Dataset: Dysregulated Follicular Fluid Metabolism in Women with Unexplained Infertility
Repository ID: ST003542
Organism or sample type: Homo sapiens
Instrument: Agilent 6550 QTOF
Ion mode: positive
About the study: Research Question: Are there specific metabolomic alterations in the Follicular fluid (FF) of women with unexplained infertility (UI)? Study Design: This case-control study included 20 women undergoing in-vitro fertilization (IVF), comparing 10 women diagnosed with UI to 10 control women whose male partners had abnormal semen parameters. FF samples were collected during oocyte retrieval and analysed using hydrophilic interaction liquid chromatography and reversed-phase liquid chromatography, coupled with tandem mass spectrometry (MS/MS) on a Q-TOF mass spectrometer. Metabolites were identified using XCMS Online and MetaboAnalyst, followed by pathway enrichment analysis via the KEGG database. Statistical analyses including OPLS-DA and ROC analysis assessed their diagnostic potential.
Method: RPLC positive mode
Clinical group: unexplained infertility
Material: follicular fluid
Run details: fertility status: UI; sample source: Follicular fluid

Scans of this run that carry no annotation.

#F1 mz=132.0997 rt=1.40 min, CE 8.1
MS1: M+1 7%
103.053 <8>, 114.051 <4>, 132.100 <100>

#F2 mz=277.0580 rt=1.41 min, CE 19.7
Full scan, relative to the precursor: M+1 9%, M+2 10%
110.058 <57>, 123.029 <35>, 128.069 <41>, 141.064 <25>, 144.063 <25>, 170.114 <54>, 189.981 <24>, 212.122 <50>, 220.922 <21>, 221.007 <25>, 230.133 <22>, 237.086 <32>, 242.099 <91>, 258.130 <100>

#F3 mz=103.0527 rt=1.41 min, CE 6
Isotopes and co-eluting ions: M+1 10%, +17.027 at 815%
102.045 <6>, 102.065 <1>, 103.053 <100>, 103.120 <4>

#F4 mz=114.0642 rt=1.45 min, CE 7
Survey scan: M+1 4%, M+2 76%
113.079 <4>, 114.064 <100>, 114.096 <1>

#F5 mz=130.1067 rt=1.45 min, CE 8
102.051 <1>, 103.052 <7>, 103.955 <1>, 104.045 <1>, 112.967 <1>, 113.080 <6>, 130.106 <100>

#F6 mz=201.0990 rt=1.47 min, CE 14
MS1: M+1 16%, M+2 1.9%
100.074 <8>, 103.053 <4>, 131.067 <5>, 132.078 <37>, 142.062 <8>, 144.024 <2>, 156.076 <4>, 158.081 <3>, 158.971 <3>, 159.089 <100>, 160.073 <2>, 160.092 <6>, 184.074 <3>, 201.099 <7>

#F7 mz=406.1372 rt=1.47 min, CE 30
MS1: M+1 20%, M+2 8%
113.999 <100>, 117.050 <14>, 122.059 <19>, 134.056 <34>, 135.062 <14>, 137.002 <9>, 139.017 <25>, 162.051 <11>, 165.061 <13>, 180.046 <17>, 227.087 <9>, 239.100 <45>, 240.103 <10>, 347.962 <12>

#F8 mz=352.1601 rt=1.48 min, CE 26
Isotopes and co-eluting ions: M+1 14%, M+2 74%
107.083 <5>, 112.096 <4>, 114.064 <55>, 116.066 <5>, 131.114 <13>, 141.134 <4>, 157.131 <5>, 192.054 <7>, 198.926 <3>, 221.090 <16>, 239.102 <100>, 251.989 <3>, 293.019 <4>, 294.022 <3>

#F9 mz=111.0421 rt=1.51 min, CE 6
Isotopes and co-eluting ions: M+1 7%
110.072 <1>, 111.042 <100>, 111.078 <10>

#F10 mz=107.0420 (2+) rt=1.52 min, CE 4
109.100 <100>, 110.070 <72>

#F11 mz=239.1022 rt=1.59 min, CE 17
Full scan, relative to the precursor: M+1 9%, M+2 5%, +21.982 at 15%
101.025 <2>, 112.096 <7>, 120.007 <2>, 131.116 <25>, 138.961 <2>, 143.115 <4>, 152.036 <8>, 157.130 <1>, 161.975 <2>, 164.033 <2>, 192.052 <2>, 193.061 <2>, 194.127 <1>, 239.102 <100>

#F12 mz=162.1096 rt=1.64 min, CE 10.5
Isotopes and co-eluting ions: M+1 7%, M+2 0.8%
102.091 <5>, 103.037 <14>, 104.041 <1>, 162.109 <100>

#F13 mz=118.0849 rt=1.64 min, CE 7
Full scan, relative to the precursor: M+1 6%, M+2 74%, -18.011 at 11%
103.052 <4>, 118.085 <100>

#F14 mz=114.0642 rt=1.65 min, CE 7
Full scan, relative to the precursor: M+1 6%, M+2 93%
100.943 <2>, 114.064 <100>

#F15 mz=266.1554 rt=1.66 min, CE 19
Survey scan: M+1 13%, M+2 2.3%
104.105 <67>, 105.108 <5>, 107.081 <3>, 130.047 <16>, 136.057 <4>, 147.074 <6>, 148.077 <3>, 148.941 <4>, 158.146 <4>, 169.044 <3>, 186.084 <3>, 207.063 <4>, 250.131 <2>, 266.155 <100>

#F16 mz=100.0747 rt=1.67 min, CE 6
100.078 <100>

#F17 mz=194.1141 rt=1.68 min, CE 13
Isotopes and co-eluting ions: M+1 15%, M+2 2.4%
107.048 <19>, 110.985 <5>, 116.993 <6>, 118.989 <11>, 119.066 <4>, 121.098 <4>, 132.097 <4>, 135.041 <100>, 136.044 <9>, 136.057 <5>, 136.961 <5>, 136.993 <17>, 153.085 <5>, 194.114 <96>

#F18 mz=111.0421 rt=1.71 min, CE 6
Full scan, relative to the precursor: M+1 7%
111.042 <100>, 111.078 <14>

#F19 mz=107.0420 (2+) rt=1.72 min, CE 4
109.063 <100>

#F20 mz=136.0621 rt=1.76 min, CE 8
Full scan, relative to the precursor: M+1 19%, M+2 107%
104.093 <8>, 107.083 <4>, 117.046 <10>, 118.063 <14>, 119.031 <22>, 119.059 <13>, 120.042 <100>, 120.060 <17>, 120.882 <1>, 121.043 <2>

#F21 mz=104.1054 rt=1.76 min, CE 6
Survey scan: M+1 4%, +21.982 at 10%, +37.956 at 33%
104.105 <100>

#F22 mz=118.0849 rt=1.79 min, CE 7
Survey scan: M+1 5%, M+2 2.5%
117.057 <1>, 118.085 <100>, 118.126 <1>

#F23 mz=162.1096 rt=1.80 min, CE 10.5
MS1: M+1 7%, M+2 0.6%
102.090 <18>, 103.037 <32>, 120.030 <1>, 135.088 <2>, 162.110 <100>

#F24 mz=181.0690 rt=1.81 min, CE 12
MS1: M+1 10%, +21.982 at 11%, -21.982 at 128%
122.019 <3>, 122.057 <3>, 123.019 <7>, 124.048 <42>, 124.073 <6>, 135.065 <3>, 137.079 <4>, 138.047 <6>, 138.064 <11>, 147.039 <2>, 148.942 <4>, 162.085 <3>, 163.057 <3>, 181.069 <100>

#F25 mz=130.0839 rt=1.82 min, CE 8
102.047 <3>, 103.056 <3>, 111.974 <2>, 112.967 <3>, 130.084 <100>

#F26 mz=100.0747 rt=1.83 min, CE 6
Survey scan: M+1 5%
100.035 <26>, 100.082 <100>, 100.373 <3>

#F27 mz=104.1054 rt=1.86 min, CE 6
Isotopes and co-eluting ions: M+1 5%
104.106 <100>

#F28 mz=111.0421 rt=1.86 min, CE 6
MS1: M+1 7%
111.042 <100>, 111.079 <4>, 111.092 <1>, 111.341 <1>

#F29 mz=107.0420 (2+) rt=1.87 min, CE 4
109.096 <100>

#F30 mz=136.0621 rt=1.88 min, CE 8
101.016 <26>, 107.047 <42>, 118.979 <13>, 119.026 <72>, 120.042 <100>, 121.043 <25>, 125.935 <21>
